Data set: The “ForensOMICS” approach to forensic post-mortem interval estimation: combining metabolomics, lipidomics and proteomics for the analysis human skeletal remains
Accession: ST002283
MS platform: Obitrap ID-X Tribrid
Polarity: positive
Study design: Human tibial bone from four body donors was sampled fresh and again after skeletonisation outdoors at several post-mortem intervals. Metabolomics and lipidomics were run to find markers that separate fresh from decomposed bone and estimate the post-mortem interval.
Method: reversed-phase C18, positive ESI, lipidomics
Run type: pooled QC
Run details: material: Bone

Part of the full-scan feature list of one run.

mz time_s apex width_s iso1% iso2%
581.7039 447 6.6e5 3 - -
774.2543 447 6.4e5 5 69 -
510.4379 447 6.4e5 5 - -
801.0642 447 6.1e5 4 - -
946.6554 447 5.9e5 7 - -
493.6519 447 5.1e5 17 - -
1038.7781 447 4.8e5 14 - -
810.6020 447 1.6e6 6 61 -
965.7112 447 1.4e6 21 62 -
923.6954 447 1.1e6 22 - -
717.5243 447 6.6e5 7 - -
567.0281 448 6.5e5 6 91 -
636.7819 451 1.6e6 2 63 -
622.1062 451 1.5e6 9 - -
597.7528 451 1.4e6 2 69 -
563.7385 451 1.4e6 3 - -
539.3855 451 1.3e6 14 67 -
665.4211 451 1.2e6 3 - -
616.9609 451 1.1e6 5 - -
466.4118 451 1.0e6 3 - -
593.0895 451 1.0e6 4 - -
612.4282 451 9.8e5 7 - -
422.3857 451 9.7e5 3 - -
594.9480 451 8.3e5 3 - -
378.3594 451 7.5e5 3 - -
552.6874 451 6.9e5 21 - -
583.7466 451 6.0e5 3 - -
931.6371 451 5.8e5 8 - -
514.3923 451 5.7e5 29 - -
891.7121 451 5.6e5 3 - -
820.0139 451 5.3e5 4 - -
913.7530 451 5.1e5 20 - -
578.7487 451 5.1e5 21 - -
788.6097 451 2.1e6 4 - -
960.7511 451 2.0e6 19 - -
918.7398 451 2.0e6 28 72 -
705.0136 451 1.8e6 3 - -
988.7821 451 1.6e6 20 - -
783.6391 451 1.6e6 7 54 18
749.0399 451 1.5e6 10 - -
887.6112 451 1.0e6 3 - -
713.0111 451 8.7e5 10 - -
469.3625 451 8.5e5 10 50 -
536.4047 451 7.8e5 4 - -
731.9619 451 7.7e5 4 - -
700.5595 451 6.5e5 3 - -
643.9093 451 6.3e5 8 - -
621.3943 451 5.8e5 3 81 -
599.3816 451 5.5e5 4 - -
827.5991 451 5.3e5 18 - -
1024.8377 451 5.2e5 7 - -
1050.8557 451 5.1e5 8 - -
464.3749 451 4.8e5 12 - -
506.3941 452 7.4e5 3 - -
510.0349 452 5.9e5 15 53 -
907.7035 452 5.1e5 15 - -
972.7863 455 1.8e6 8 74 -
1022.8239 455 5.1e5 18 - -
932.1388 455 5.0e5 14 - -
700.5716 455 4.9e5 2 - -
944.7559 456 2.3e6 18 69 -
563.4684 456 1.7e6 4 32 -
901.6271 456 1.6e6 4 - -
616.6043 456 1.4e6 4 49 -
800.5623 456 1.3e6 18 - -
916.7248 456 8.4e5 23 - -
866.6011 456 8.0e5 4 - -
844.5881 456 7.6e5 19 - -
909.6245 456 7.3e5 23 - -
680.8083 456 6.6e5 7 - -
968.8098 456 6.6e5 8 - -
971.7658 456 5.9e5 4 - -
779.0511 456 5.5e5 5 - -
567.3629 456 5.2e5 10 - -
1140.8205 456 1.4e6 4 - -
943.7233 456 1.3e6 8 - -
880.6167 456 1.3e6 4 - -
789.6142 456 7.4e5 14 - -
645.4981 456 5.7e5 29 - -
881.1184 456 5.4e5 4 - -
1142.8262 456 4.9e5 3 - -
809.6545 457 1.5e6 5 - -
528.4075 457 1.2e6 18 - -
582.0386 457 8.5e5 5 - -
508.3271 457 8.2e5 4 - -
552.3533 457 6.4e5 20 - -
519.7129 457 6.2e5 21 - -
1100.3399 459 1.3e6 5 100 -
1103.3389 459 7.6e5 5 73 -
554.3945 459 5.7e5 23 - -
884.7173 459 5.7e5 30 - -
917.7275 459 5.6e5 19 - -
727.5925 459 5.2e5 5 - -
561.4888 461 1.3e6 4 32 -
850.6776 461 1.1e6 19 66 -
1102.3400 461 1.1e6 5 - -
582.5106 461 9.1e5 9 - -
808.6303 461 7.0e5 19 - -
798.0012 461 5.9e5 20 - -
761.5495 461 5.5e5 10 - -
606.5472 462 1.3e6 6 39 -
940.7784 462 8.9e5 19 - -
578.5157 462 5.9e5 6 - -
718.5379 462 5.8e5 6 57 -
579.5839 463 7.9e5 3 - -
638.6097 463 7.6e5 5 - -
641.7792 463 6.8e5 7 - -
1042.8484 463 5.3e5 13 - -
596.7139 463 5.0e5 16 - -
695.1489 464 6.1e5 3 - -
585.4447 464 5.7e5 7 - -
363.3119 464 5.5e5 15 - -
673.4968 464 5.4e5 8 - -
582.0386 464 5.3e5 12 - -
608.0999 464 4.9e5 10 - -
1076.0335 466 1.9e6 3 67 -
583.5786 466 1.0e6 5 41 -
731.4602 466 8.3e5 9 - -
942.7430 466 8.3e5 7 - -
627.4382 466 5.7e5 11 - -
502.5001 466 5.6e5 4 - -
910.7350 466 2.3e6 13 63 -
974.8018 466 1.9e6 7 60 -
992.8115 466 1.6e6 13 57 -
896.7531 466 9.5e5 11 79 -
915.6916 466 8.2e5 10 - -
888.6141 466 5.4e5 22 - -
924.7814 466 5.2e5 12 - -
1040.8343 466 5.1e5 15 - -
876.6630 467 2.4e6 7 52 -
1184.8476 467 2.3e6 3 86 -
566.4793 467 2.2e6 4 38 30
821.5719 467 2.2e6 16 71 -
726.5893 467 2.1e6 6 56 98
790.5905 467 1.8e6 4 - -
976.8181 467 1.8e6 4 40 -
923.6398 467 1.6e6 2 123 -
796.6303 467 1.5e6 7 - -
927.7275 467 1.5e6 5 33 -
888.1132 467 1.4e6 3 - -
902.6302 467 1.4e6 3 - -
732.5485 467 1.4e6 7 - -
684.5638 467 1.3e6 10 44 -
822.6467 467 1.3e6 15 - -
834.6162 467 1.3e6 2 - -
945.6534 467 1.3e6 7 59 -
868.7243 467 1.3e6 8 54 -
810.6830 467 1.2e6 10 61 -
953.7442 467 1.2e6 12 - -
854.6724 467 1.1e6 4 45 -
954.7572 467 1.1e6 11 63 -
753.4735 467 1.1e6 7 - -
754.6193 467 1.1e6 7 50 -
571.4617 467 1.1e6 14 - -
798.6449 467 1.0e6 6 50 -
970.7716 467 1.0e6 12 - -
826.6769 467 9.8e5 7 59 -
668.6206 467 9.6e5 5 44 -
782.6516 467 9.2e5 10 - -
980.7768 467 9.2e5 13 - -
982.7919 467 8.4e5 24 61 -
510.4379 467 8.2e5 7 - -
672.5277 467 7.8e5 9 - -
819.5125 467 7.6e5 7 - -
904.7610 467 7.4e5 3 - -
747.5676 467 7.4e5 6 - -
1026.8534 467 7.1e5 7 - -
956.7810 467 7.1e5 7 - -
573.4897 467 7.0e5 3 - -
1024.8398 467 6.7e5 3 - -
749.5411 467 6.3e5 21 - -
549.4534 467 6.1e5 5 - -
967.6662 467 6.0e5 8 178 -
897.6812 467 5.9e5 3 - -
698.5945 467 5.7e5 4 - -
1004.7809 467 5.7e5 5 - -
1052.8704 467 5.6e5 8 - -
878.6414 467 5.4e5 2 - -
932.1396 467 5.3e5 4 - -
842.7084 467 5.0e5 6 - -
823.0770 467 4.9e5 10 - -
910.6287 467 4.8e5 7 - -
873.6800 467 4.8e5 11 - -
797.6341 468 6.6e5 8 - -
609.5296 469 1.2e6 8 - -
613.4814 469 7.1e5 6 - -
752.6045 471 2.4e6 7 45 -
546.5259 471 1.6e6 4 41 -
780.6360 471 1.3e6 6 47 -
923.7749 471 1.3e6 14 - -
718.5760 471 1.2e6 6 48 -
836.6993 471 7.3e5 5 72 -
834.6468 471 7.2e5 6 - -
493.6519 471 6.2e5 20 - -
602.9458 471 4.8e5 8 - -
586.5183 471 8.4e5 5 - -
823.6497 471 7.7e5 14 - -
567.3632 472 5.0e5 13 - -
570.4224 472 4.9e5 4 - -
510.0347 472 4.8e5 10 - -
